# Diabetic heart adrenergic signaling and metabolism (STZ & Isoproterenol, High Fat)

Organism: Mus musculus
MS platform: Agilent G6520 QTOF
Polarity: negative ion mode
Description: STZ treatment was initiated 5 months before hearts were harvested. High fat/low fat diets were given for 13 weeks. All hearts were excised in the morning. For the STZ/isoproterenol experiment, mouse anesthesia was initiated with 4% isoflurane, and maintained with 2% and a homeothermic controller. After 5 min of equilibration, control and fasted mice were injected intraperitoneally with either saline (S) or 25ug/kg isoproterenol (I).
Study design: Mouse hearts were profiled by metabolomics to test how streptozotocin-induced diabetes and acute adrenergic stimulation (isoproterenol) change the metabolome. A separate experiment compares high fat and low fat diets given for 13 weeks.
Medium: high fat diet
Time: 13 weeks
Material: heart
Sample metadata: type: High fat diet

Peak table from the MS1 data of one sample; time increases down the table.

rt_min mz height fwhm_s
29.81 256.222 1.1e3 60
29.81 823.524 8.6e2 13
29.84 761.503 3.8e3 55
29.84 794.279 3.6e3 45
29.94 480.950 8.1e2 32
30.03 848.553 1.2e3 7
30.03 430.954 8.3e2 76
30.03 668.546 8.2e2 37
30.04 759.540 9.7e2 23
30.08 823.524 8.2e2 16
30.09 866.546 8.9e2 42
30.11 800.517 1.0e3 47
30.13 146.018 9.0e2 62
30.14 892.550 1.7e3 6
30.14 233.033 8.7e2 49
30.28 857.483 1.9e3 76
30.28 892.569 1.6e3 17
30.33 848.552 1.2e3 17
30.33 600.215 1.2e3 18
30.36 837.508 3.0e3 82
30.38 327.221 9.4e2 23
30.38 770.507 8.2e2 25
30.39 892.458 1.6e3 18
30.39 289.042 9.2e2 12
30.41 380.956 8.1e2 28
30.42 856.480 3.6e3 69
30.42 863.524 1.7e3 54
30.42 804.449 8.8e2 39
30.44 198.943 1.2e3 46
30.47 873.538 9.7e2 26
30.51 732.491 1.0e3 38
30.51 256.223 8.3e2 55
30.51 280.972 8.2e2 10
30.52 211.068 1.4e3 65
30.52 991.917 8.9e2 187
30.52 728.495 8.8e2 7
30.54 280.968 8.6e2 34
30.56 873.551 9.8e2 18
30.59 407.139 1.1e3 44
30.61 289.047 8.9e2 8
30.62 248.958 1.2e3 8
30.62 275.092 8.4e2 40
30.62 770.518 8.3e2 13
30.66 465.109 1.1e3 12
30.67 247.035 9.1e2 9
30.69 116.954 1.0e3 31
30.71 586.473 1.0e3 74
30.72 848.545 1.3e3 32
30.72 732.499 1.0e3 11
30.79 1159.952 1.2e3 317
30.81 289.046 1.0e3 31
30.91 407.142 9.7e2 17
30.92 769.500 1.0e3 81
30.92 802.542 9.5e2 20
30.96 327.217 1.3e3 138
30.97 673.454 2.2e3 274
30.97 248.963 1.2e3 7
30.97 391.269 9.0e2 70
31.01 823.537 1.3e3 65
31.02 895.576 1.4e3 44
31.02 248.961 1.3e3 83
31.02 805.441 8.7e2 15
31.02 751.489 8.2e2 13
31.05 804.447 1.2e3 30
31.07 732.490 1.2e3 22
31.07 465.110 1.2e3 12
31.10 816.539 8.4e2 25
31.10 958.197 8.0e2 12
31.12 823.524 1.4e3 16
31.12 762.476 8.5e2 18
31.12 138.932 8.3e2 54
31.15 256.221 9.8e2 68
31.17 830.470 8.7e2 30
31.19 1112.953 9.8e2 7
31.19 233.032 8.2e2 5
31.22 759.538 1.4e3 115
31.24 805.454 8.0e2 52
31.25 778.513 8.2e2 57
31.27 465.106 1.2e3 31
31.29 289.043 9.6e2 15
31.30 1112.946 1.2e3 349
31.32 795.524 4.3e3 263
31.32 700.474 2.2e3 253
31.32 120.029 8.9e2 69
31.34 247.033 8.9e2 60
31.35 232.989 8.2e2 19
31.37 830.456 8.7e2 7
31.39 674.459 1.1e3 133
31.39 830.471 1.1e3 8
31.40 823.532 1.5e3 21
31.42 407.138 1.4e3 101
31.42 248.959 1.2e3 87
31.44 804.443 1.3e3 43
31.44 275.092 8.5e2 41
31.45 601.214 8.1e2 81
31.47 766.500 3.2e3 109
31.47 768.499 1.8e3 125
31.47 1025.328 8.2e2 69
31.49 176.034 1.6e3 269
31.50 793.542 1.2e3 141
